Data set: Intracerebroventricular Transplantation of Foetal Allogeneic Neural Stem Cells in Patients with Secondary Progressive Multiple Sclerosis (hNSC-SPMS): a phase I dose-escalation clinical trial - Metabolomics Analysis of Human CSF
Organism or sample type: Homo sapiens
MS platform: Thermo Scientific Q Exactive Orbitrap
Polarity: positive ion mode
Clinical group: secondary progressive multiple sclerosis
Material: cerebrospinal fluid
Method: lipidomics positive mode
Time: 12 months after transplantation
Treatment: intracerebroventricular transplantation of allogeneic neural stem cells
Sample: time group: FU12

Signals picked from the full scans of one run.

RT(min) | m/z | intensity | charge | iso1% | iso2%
1.71 | 595.1360 | 1.2e5 | 1 | 54 | -
1.71 | 337.0746 | 8.7e4 | - | - | -
1.71 | 613.1458 | 7.6e4 | 1 | 56 | -
1.71 | 263.1336 | 7.0e4 | - | - | -
1.71 | 505.1766 | 6.1e4 | - | - | -
1.71 | 344.9845 | 5.8e4 | - | - | -
1.71 | 346.1253 | 5.0e4 | - | - | -
1.71 | 342.0714 | 4.6e4 | - | - | -
1.71 | 556.4416 | 4.4e4 | - | - | -
1.71 | 461.2890 | 3.8e4 | - | - | -
1.71 | 179.0762 | 3.0e4 | - | - | -
1.73 | 635.1280 | 1.8e5 | - | - | -
1.73 | 636.1287 | 1.3e5 | - | - | -
1.73 | 651.1014 | 1.1e5 | - | - | -
1.73 | 423.2136 | 5.3e4 | - | - | -
1.73 | 303.0773 | 5.3e4 | - | - | -
1.73 | 241.0357 | 5.0e4 | - | - | -
1.73 | 485.2721 | 4.5e4 | - | - | -
1.73 | 262.1494 | 4.2e4 | - | - | -
1.73 | 222.0548 | 3.4e4 | - | - | -
1.75 | 447.0996 | 1.2e5 | 1 | 48 | -
1.75 | 354.3354 | 6.1e4 | - | - | -
1.75 | 299.2574 | 6.1e4 | - | - | -
1.75 | 389.0148 | 5.3e4 | - | - | -
1.75 | 206.0271 | 4.3e4 | - | - | -
1.75 | 338.3413 | 3.5e4 | - | - | -
1.77 | 496.3394 | 1.8e5 | - | - | -
1.77 | 561.1099 | 1.2e5 | 1 | 53 | -
1.77 | 539.1276 | 1.0e5 | - | - | -
1.77 | 158.0123 | 6.4e4 | - | - | -
1.77 | 468.3887 | 6.0e4 | - | - | -
1.77 | 705.2110 | 5.1e4 | - | - | -
1.79 | 521.1172 | 2.2e5 | - | - | -
1.79 | 522.1178 | 1.3e5 | 1 | 55 | -
1.82 | 413.2753 | 2.1e5 | - | - | -
1.82 | 326.3780 | 1.6e5 | - | - | -
1.84 | 536.1650 | 2.5e5 | - | - | -
1.84 | 522.3553 | 1.9e5 | - | - | -
1.84 | 345.0671 | 1.3e5 | - | - | -
1.84 | 342.0537 | 1.0e5 | - | - | -
1.84 | 327.0563 | 1.0e5 | - | - | -
1.84 | 298.3461 | 9.9e4 | - | - | -
1.84 | 383.0455 | 5.6e4 | - | - | -
1.84 | 204.0898 | 4.3e4 | - | - | -
1.86 | 325.0221 | 8.8e4 | - | - | -
1.86 | 377.1954 | 7.4e4 | - | - | -
1.86 | 284.3307 | 7.0e4 | - | - | -
1.86 | 128.1069 | 4.3e4 | - | - | -
1.88 | 422.1333 | 2.3e5 | - | - | -
1.88 | 385.2427 | 1.7e5 | - | - | -
1.88 | 303.2526 | 1.6e5 | - | - | -
1.88 | 633.1522 | 1.1e5 | - | - | -
1.88 | 370.3557 | 1.0e5 | - | - | -
1.88 | 203.0763 | 5.8e4 | - | - | -
1.90 | 171.0137 | 2.4e5 | - | - | -
1.90 | 265.0887 | 2.3e5 | - | - | -
1.90 | 252.1480 | 2.3e5 | - | - | -
1.90 | 266.0865 | 2.2e5 | - | - | -
1.90 | 288.0789 | 2.1e5 | - | - | -
1.90 | 230.9804 | 2.1e5 | - | - | -
1.90 | 177.1254 | 2.0e5 | - | - | -
1.90 | 152.0234 | 2.0e5 | - | - | -
1.90 | 308.0255 | 1.9e5 | - | - | -
1.90 | 192.9798 | 1.6e5 | - | - | -
1.90 | 374.0788 | 1.6e5 | - | - | -
1.90 | 265.0190 | 1.6e5 | - | - | -
1.90 | 134.6394 | 1.5e5 | - | - | -
1.90 | 270.0681 | 1.5e5 | - | - | -
1.90 | 248.9871 | 1.4e5 | - | - | -
1.90 | 235.1176 | 1.4e5 | - | - | -
1.90 | 268.0887 | 1.3e5 | - | - | -
1.90 | 254.0138 | 1.3e5 | - | - | -
1.90 | 526.4315 | 1.2e5 | - | - | -
1.90 | 272.0472 | 1.1e5 | - | - | -
1.90 | 438.6150 | 1.1e5 | - | - | -
1.90 | 327.1470 | 1.1e5 | - | - | -
1.90 | 178.4756 | 1.1e5 | - | - | -
1.90 | 462.8582 | 1.1e5 | - | - | -
1.90 | 286.0088 | 1.1e5 | - | - | -
1.90 | 176.9847 | 1.0e5 | - | - | -
1.90 | 520.0478 | 1.0e5 | - | - | -
1.90 | 194.0472 | 9.9e4 | - | - | -
1.90 | 545.0798 | 9.0e4 | - | - | -
1.90 | 291.0379 | 8.2e4 | - | - | -
1.90 | 206.0443 | 7.6e4 | - | - | -
1.90 | 291.0557 | 6.2e4 | - | - | -
1.90 | 158.0487 | 6.2e4 | - | - | -
1.90 | 273.0269 | 5.8e4 | - | - | -
1.92 | 287.0964 | 2.3e5 | - | - | -
1.92 | 511.1851 | 2.3e5 | - | - | -
1.92 | 303.0545 | 2.2e5 | - | - | -
1.92 | 252.0347 | 2.2e5 | - | - | -
1.92 | 170.0340 | 2.1e5 | - | - | -
1.92 | 239.0757 | 1.8e5 | - | - | -
1.92 | 342.0171 | 1.5e5 | - | - | -
1.92 | 290.0582 | 1.5e5 | - | - | -
1.92 | 289.0760 | 1.4e5 | - | - | -
1.92 | 208.0396 | 1.4e5 | - | - | -
1.92 | 153.0031 | 1.3e5 | - | - | -
1.92 | 253.0164 | 1.3e5 | - | - | -
1.92 | 538.1964 | 1.3e5 | - | - | -
1.92 | 463.4091 | 1.3e5 | - | - | -
1.92 | 171.0312 | 1.3e5 | - | - | -
1.92 | 401.1663 | 1.3e5 | - | - | -
1.92 | 433.0833 | 1.3e5 | - | - | -
1.92 | 153.0207 | 1.2e5 | - | - | -
1.92 | 536.2198 | 9.7e4 | - | - | -
1.92 | 482.4040 | 8.0e4 | - | - | -
1.92 | 253.9962 | 7.5e4 | - | - | -
1.92 | 173.1284 | 7.4e4 | - | - | -
1.92 | 148.0650 | 6.7e4 | - | - | -
1.94 | 238.0777 | 2.3e5 | - | - | -
1.94 | 522.2042 | 1.6e5 | - | - | -
1.94 | 489.0534 | 7.5e4 | - | - | -
1.96 | 709.1473 | 2.2e5 | 1 | 54 | -
1.96 | 745.2178 | 1.7e5 | - | - | -
1.96 | 746.2192 | 1.5e5 | - | - | -
1.96 | 147.0624 | 1.1e5 | - | - | -
1.98 | 401.0752 | 2.7e5 | - | - | -
1.98 | 326.9654 | 2.6e5 | - | - | -
1.98 | 561.0966 | 2.4e5 | 1 | 55 | -
1.98 | 523.0687 | 2.2e5 | - | - | -
1.98 | 360.0271 | 2.1e5 | - | - | -
1.98 | 382.0435 | 1.9e5 | - | - | -
1.98 | 344.9766 | 1.6e5 | - | - | -
1.98 | 433.0470 | 1.5e5 | - | - | -
1.98 | 361.0246 | 1.5e5 | - | - | -
1.98 | 444.3796 | 1.3e5 | - | - | -
1.98 | 361.0068 | 1.0e5 | - | - | -
1.98 | 295.1750 | 7.6e4 | - | - | -
1.98 | 352.3198 | 7.6e4 | - | - | -
1.98 | 171.1488 | 6.9e4 | - | - | -
2.00 | 589.3269 | 1.7e5 | - | - | -
2.00 | 491.1249 | 1.4e5 | - | - | -
2.00 | 471.0597 | 1.4e5 | - | - | -
2.00 | 567.1174 | 1.3e5 | - | - | -
2.00 | 420.3310 | 8.7e4 | - | - | -
2.00 | 531.2745 | 8.5e4 | - | - | -
2.00 | 419.0845 | 7.8e4 | - | - | -
2.02 | 596.1357 | 7.3e4 | - | - | -
2.04 | 285.2976 | 9.0e4 | - | - | -
2.04 | 540.4465 | 6.1e4 | - | - | -
2.04 | 329.0067 | 5.0e4 | - | - | -
2.06 | 228.1593 | 7.0e4 | - | - | -
2.06 | 279.1474 | 6.8e4 | - | - | -
2.06 | 158.0121 | 6.7e4 | - | - | -
2.06 | 221.0847 | 4.0e4 | - | - | -
2.08 | 563.0906 | 1.3e5 | - | - | -
2.08 | 496.4204 | 9.4e4 | - | - | -
2.08 | 524.3707 | 7.4e4 | - | - | -
2.08 | 167.0482 | 5.7e4 | - | - | -
2.10 | 387.3097 | 2.0e5 | - | - | -
2.10 | 158.9722 | 4.3e4 | - | - | -
2.12 | 341.3051 | 8.1e4 | - | - | -
2.14 | 724.4073 | 1.5e5 | - | - | -
2.14 | 336.3258 | 1.0e5 | - | - | -
2.14 | 452.3941 | 9.0e4 | - | - | -
2.14 | 297.2782 | 6.6e4 | - | - | -
2.14 | 269.2470 | 6.6e4 | - | - | -
2.14 | 354.3353 | 6.6e4 | - | - | -
2.14 | 360.0640 | 5.6e4 | - | - | -
2.14 | 299.2572 | 4.5e4 | - | - | -
2.16 | 281.0421 | 2.6e5 | - | - | -
2.16 | 554.5444 | 1.9e5 | - | - | -
2.16 | 267.9979 | 1.8e5 | - | - | -
2.16 | 573.1465 | 1.7e5 | - | - | -
2.16 | 339.0385 | 1.6e5 | - | - | -
2.16 | 612.2162 | 1.5e5 | - | - | -
2.16 | 230.9977 | 1.4e5 | - | - | -
2.16 | 329.0351 | 1.4e5 | - | - | -
2.16 | 563.1646 | 1.3e5 | - | - | -
2.16 | 619.1398 | 1.3e5 | - | - | -
2.16 | 419.1214 | 1.2e5 | - | - | -
2.16 | 371.9031 | 9.9e4 | - | - | -
2.16 | 286.9887 | 8.8e4 | - | - | -
2.16 | 610.2381 | 8.5e4 | - | - | -
2.16 | 265.0189 | 8.2e4 | - | - | -
2.16 | 611.2393 | 8.2e4 | - | - | -
2.16 | 301.0654 | 7.6e4 | - | - | -
2.16 | 327.1470 | 6.2e4 | - | - | -
2.16 | 148.0650 | 4.8e4 | - | - | -
2.18 | 536.1653 | 2.7e5 | - | - | -
2.18 | 354.2841 | 1.3e5 | - | - | -
2.18 | 203.0761 | 7.2e4 | - | - | -
2.18 | 226.0641 | 7.2e4 | - | - | -
2.18 | 269.2105 | 5.9e4 | - | - | -
2.18 | 203.0873 | 4.9e4 | - | - | -
2.20 | 563.0748 | 1.6e5 | - | - | -
2.20 | 507.0650 | 1.3e5 | - | - | -
2.20 | 572.1485 | 8.7e4 | - | - | -
2.22 | 241.2158 | 4.9e4 | - | - | -
2.25 | 686.1871 | 1.2e5 | - | - | -
2.27 | 522.2039 | 2.2e5 | - | - | -
2.27 | 508.1889 | 1.1e5 | - | - | -
2.27 | 297.1366 | 9.8e4 | - | - | -
2.27 | 644.1874 | 8.4e4 | - | - | -
2.27 | 158.9722 | 4.3e4 | - | - | -
2.29 | 238.0779 | 2.3e5 | - | - | -
2.29 | 444.3794 | 2.3e5 | - | - | -
2.29 | 545.0798 | 2.1e5 | - | - | -
2.29 | 181.0709 | 1.9e5 | - | - | -
2.29 | 239.0757 | 1.8e5 | - | - | -
2.29 | 515.1025 | 1.7e5 | - | - | -
2.29 | 408.3082 | 1.4e5 | - | - | -
2.29 | 360.3234 | 1.3e5 | - | - | -
2.29 | 163.0603 | 1.3e5 | - | - | -
2.29 | 709.1453 | 1.1e5 | 1 | 61 | -
2.29 | 311.0975 | 9.4e4 | - | - | -
2.29 | 489.0550 | 6.5e4 | - | - | -
2.29 | 598.1139 | 4.8e4 | - | - | -
2.31 | 250.1774 | 6.7e4 | - | - | -
2.31 | 203.0762 | 3.9e4 | - | - | -
2.33 | 947.2344 | 2.5e5 | 1 | 72 | 72
2.33 | 561.0982 | 2.4e5 | 1 | 48 | -
2.33 | 475.1850 | 2.2e5 | - | - | -
2.33 | 432.0680 | 2.2e5 | - | - | -
2.33 | 382.0434 | 1.8e5 | - | - | -
2.33 | 344.9762 | 1.7e5 | - | - | -
2.33 | 433.0467 | 1.6e5 | - | - | -
2.33 | 627.1610 | 1.4e5 | - | - | -
2.33 | 526.1386 | 1.3e5 | - | - | -
2.33 | 433.0839 | 1.2e5 | - | - | -
2.33 | 342.0174 | 1.2e5 | - | - | -
2.33 | 361.0068 | 9.7e4 | - | - | -
2.33 | 586.1486 | 9.6e4 | - | - | -
2.33 | 343.0137 | 8.5e4 | - | - | -
2.33 | 392.1068 | 7.7e4 | - | - | -
2.33 | 449.0793 | 5.2e4 | - | - | -
2.33 | 363.2525 | 4.3e4 | - | - | -
2.33 | 399.3459 | 3.7e4 | - | - | -
2.35 | 401.0750 | 2.7e5 | 1 | 23 | 18
2.35 | 567.1167 | 2.1e5 | - | - | -
2.35 | 695.0941 | 1.7e5 | 1 | 50 | -
2.35 | 491.1250 | 1.6e5 | - | - | -
2.35 | 419.0850 | 1.4e5 | - | - | -
2.35 | 589.0982 | 1.2e5 | - | - | -
2.35 | 655.1023 | 9.2e4 | - | - | -
2.35 | 415.3408 | 8.5e4 | - | - | -
2.35 | 226.1796 | 6.4e4 | - | - | -
2.35 | 271.2262 | 5.5e4 | - | - | -
2.35 | 229.1988 | 4.3e4 | - | - | -
2.37 | 578.1254 | 2.7e5 | 1 | 58 | -
2.37 | 242.0726 | 2.6e5 | - | - | -
2.37 | 686.2361 | 6.0e4 | - | - | -
2.37 | 244.1902 | 5.7e4 | - | - | -
2.37 | 482.4051 | 4.2e4 | - | - | -
2.37 | 167.0483 | 4.1e4 | - | - | -
2.39 | 781.1876 | 1.2e5 | - | - | -
2.39 | 684.2562 | 7.5e4 | - | - | -
2.43 | 392.1089 | 5.3e4 | - | - | -
2.45 | 310.3102 | 1.8e5 | 1 | 26 | -
2.45 | 381.2971 | 1.2e5 | - | - | -
2.45 | 779.2101 | 8.0e4 | - | - | -
2.45 | 526.4313 | 3.6e4 | - | - | -
2.47 | 597.1141 | 9.5e4 | - | - | -
2.47 | 655.1679 | 7.6e4 | - | - | -
2.47 | 583.2059 | 5.7e4 | - | - | -
2.47 | 412.0935 | 3.7e4 | - | - | -
2.47 | 273.1672 | 3.5e4 | - | - | -
2.47 | 271.2267 | 2.7e4 | - | - | -
2.49 | 596.2232 | 2.1e5 | 1 | 62 | 31
2.49 | 589.1210 | 1.1e5 | - | - | -
2.49 | 563.1642 | 4.2e4 | - | - | -
2.49 | 438.3790 | 3.8e4 | - | - | -
2.49 | 337.0750 | 3.1e4 | - | - | -
2.52 | 563.0743 | 2.7e5 | 1 | 59 | 41
2.52 | 579.1051 | 2.6e5 | - | - | -
2.52 | 475.0035 | 2.5e5 | 1 | 39 | -
2.52 | 716.2280 | 2.0e5 | 1 | 54 | -
2.52 | 447.3464 | 1.7e5 | 1 | 25 | -
2.52 | 507.0662 | 1.5e5 | - | - | -
2.52 | 651.1013 | 1.3e5 | - | - | -
2.52 | 579.1955 | 9.1e4 | 1 | 59 | -
2.52 | 581.1035 | 8.2e4 | - | - | -
2.52 | 700.2511 | 8.2e4 | - | - | -
2.52 | 336.3259 | 7.7e4 | - | - | -
2.52 | 247.1665 | 3.3e4 | - | - | -
2.54 | 429.2398 | 2.1e5 | 1 | 27 | -
2.54 | 436.3419 | 1.6e5 | 1 | 27 | -
2.54 | 491.0343 | 1.3e5 | - | - | -
2.54 | 850.2497 | 1.2e5 | 1 | 63 | -
2.54 | 261.1484 | 1.0e5 | - | - | -
2.54 | 803.5417 | 9.9e4 | 1 | 43 | -
2.54 | 251.1277 | 8.9e4 | - | - | -
2.54 | 891.2765 | 7.8e4 | 1 | 84 | -
2.54 | 454.2926 | 7.1e4 | - | - | -
2.54 | 695.1375 | 6.8e4 | - | - | -
2.54 | 495.2698 | 6.1e4 | - | - | -
2.54 | 464.3731 | 5.9e4 | - | - | -
2.54 | 190.0498 | 5.2e4 | - | - | -
2.54 | 206.1751 | 2.5e4 | - | - | -
2.56 | 730.2442 | 2.7e5 | 1 | 62 | 48
2.56 | 685.1860 | 2.0e5 | - | - | -
2.56 | 686.1860 | 1.5e5 | - | - | -
2.56 | 687.1849 | 1.1e5 | - | - | -
2.56 | 259.1903 | 7.2e4 | - | - | -
2.56 | 492.4046 | 6.9e4 | - | - | -
2.58 | 329.0068 | 5.6e4 | - | - | -
2.58 | 344.9849 | 3.3e4 | - | - | -
2.58 | 313.1434 | 2.8e4 | - | - | -
2.58 | 185.1286 | 2.6e4 | - | - | -
2.60 | 508.1902 | 6.4e4 | - | - | -
2.60 | 392.1089 | 2.7e4 | - | - | -
2.62 | 631.1935 | 2.8e5 | 1 | 38 | -
2.64 | 217.1046 | 1.0e5 | - | - | -
2.64 | 729.1871 | 6.5e4 | 1 | 60 | -
2.64 | 669.1541 | 6.1e4 | - | - | -
2.64 | 312.3259 | 6.0e4 | - | - | -
2.64 | 521.1833 | 4.9e4 | - | - | -
2.64 | 305.1101 | 2.4e4 | - | - | -
2.67 | 360.3235 | 2.4e5 | 1 | 28 | -
2.67 | 321.3152 | 9.7e4 | - | - | -
2.67 | 647.1646 | 5.8e4 | - | - | -
2.67 | 368.4249 | 4.4e4 | - | - | -
2.67 | 670.1546 | 4.2e4 | - | - | -
2.67 | 396.3947 | 4.1e4 | - | - | -
2.67 | 671.2433 | 2.3e4 | - | - | -
2.67 | 577.1259 | 2.0e4 | - | - | -
2.69 | 781.1885 | 1.1e5 | 1 | 78 | 48
2.69 | 441.2967 | 3.4e4 | - | - | -
2.69 | 208.1333 | 1.6e4 | - | - | -
2.71 | 419.3154 | 1.4e5 | 1 | 31 | -
2.71 | 780.1896 | 7.1e4 | - | - | -
2.71 | 477.3684 | 2.6e4 | - | - | -
2.71 | 496.4208 | 1.7e4 | - | - | -
2.71 | 285.2423 | 1.4e4 | - | - | -
2.73 | 154.0975 | 2.3e4 | - | - | -
2.73 | 478.2806 | 2.3e4 | - | - | -
2.73 | 154.1200 | 2.2e4 | - | - | -
2.73 | 204.1595 | 1.6e4 | - | - | -
2.75 | 366.3731 | 1.3e5 | 1 | 19 | -
2.75 | 433.3313 | 4.4e4 | - | - | -
2.75 | 614.1640 | 3.3e4 | - | - | -
2.75 | 297.2425 | 2.0e4 | - | - | -
2.75 | 522.1844 | 2.0e4 | - | - | -
2.75 | 252.0174 | 1.8e4 | - | - | -
2.77 | 473.2648 | 5.8e4 | 1 | 29 | -
2.77 | 803.2062 | 5.0e4 | - | - | -
2.77 | 745.1537 | 3.4e4 | 1 | 62 | -
2.77 | 598.1994 | 2.8e4 | - | - | -
2.80 | 716.2287 | 1.9e5 | 1 | 72 | 49
2.80 | 757.2553 | 1.2e5 | 1 | 70 | 45
2.82 | 891.2770 | 1.7e5 | 1 | 76 | 63
2.82 | 850.2503 | 1.3e5 | 1 | 78 | 66
2.82 | 912.1966 | 3.4e4 | 1 | 65 | -
2.82 | 953.2224 | 2.9e4 | 1 | 86 | 78
2.84 | 447.3468 | 1.8e5 | 1 | 29 | -
2.84 | 340.3575 | 3.6e4 | - | - | -
2.84 | 519.3435 | 2.1e4 | - | - | -
2.84 | 183.1129 | 2.0e4 | - | - | -
2.86 | 505.4001 | 5.2e4 | - | - | -
2.86 | 469.3289 | 3.1e4 | - | - | -
2.86 | 186.1489 | 2.0e4 | - | - | -
2.86 | 144.1020 | 1.9e4 | - | - | -
2.86 | 286.0996 | 1.7e4 | - | - | -
2.88 | 685.1850 | 3.5e4 | - | - | -
2.88 | 425.3628 | 2.4e4 | - | - | -
2.88 | 655.1944 | 2.2e4 | - | - | -
2.90 | 226.1091 | 2.4e4 | - | - | -
2.90 | 461.3622 | 2.1e4 | - | - | -
2.93 | 721.5066 | 2.1e5 | 1 | 49 | -
2.93 | 750.5582 | 6.6e4 | 1 | 57 | -
2.93 | 222.1239 | 2.9e4 | - | - | -
2.93 | 459.2854 | 2.6e4 | - | - | -
2.93 | 203.0931 | 2.5e4 | - | - | -
2.95 | 680.4802 | 3.2e4 | - | - | -
2.95 | 202.0562 | 2.0e4 | - | - | -
2.95 | 242.0893 | 1.7e4 | - | - | -
2.97 | 328.0907 | 3.0e4 | - | - | -
2.99 | 244.1029 | 6.3e4 | - | - | -
2.99 | 394.3462 | 4.6e4 | - | - | -
2.99 | 227.1059 | 3.4e4 | - | - | -
2.99 | 206.0275 | 3.1e4 | - | - | -
2.99 | 158.9725 | 2.9e4 | - | - | -
2.99 | 195.0541 | 2.8e4 | - | - | -
3.01 | 342.0712 | 8.4e4 | - | - | -
3.01 | 142.0350 | 6.3e4 | - | - | -
3.01 | 179.0765 | 5.4e4 | - | - | -
3.01 | 140.9857 | 4.6e4 | - | - | -
3.01 | 284.0465 | 2.5e4 | - | - | -
3.01 | 300.0243 | 2.3e4 | - | - | -
3.01 | 204.9936 | 1.9e4 | - | - | -
3.01 | 372.3191 | 1.8e4 | - | - | -
3.03 | 221.1234 | 2.6e5 | - | - | -
3.03 | 361.1021 | 1.7e5 | 1 | 23 | 15
3.03 | 326.0937 | 1.2e5 | 1 | 31 | -
3.03 | 200.9967 | 5.1e4 | - | - | -
3.03 | 325.0231 | 3.3e4 | - | - | -
3.03 | 180.9784 | 3.2e4 | - | - | -
3.03 | 166.0515 | 3.1e4 | - | - | -
3.03 | 282.0135 | 2.5e4 | - | - | -
3.03 | 258.9977 | 2.4e4 | - | - | -
3.03 | 162.0666 | 2.4e4 | - | - | -
3.03 | 186.0856 | 2.4e4 | - | - | -
3.06 | 199.9990 | 1.8e5 | - | - | -
3.06 | 303.0777 | 9.5e4 | 1 | 31 | -
3.06 | 159.0328 | 9.5e4 | - | - | -
3.06 | 347.1215 | 9.2e4 | - | - | -
3.06 | 760.5847 | 8.6e4 | 1 | 39 | -
3.06 | 158.0126 | 8.0e4 | - | - | -
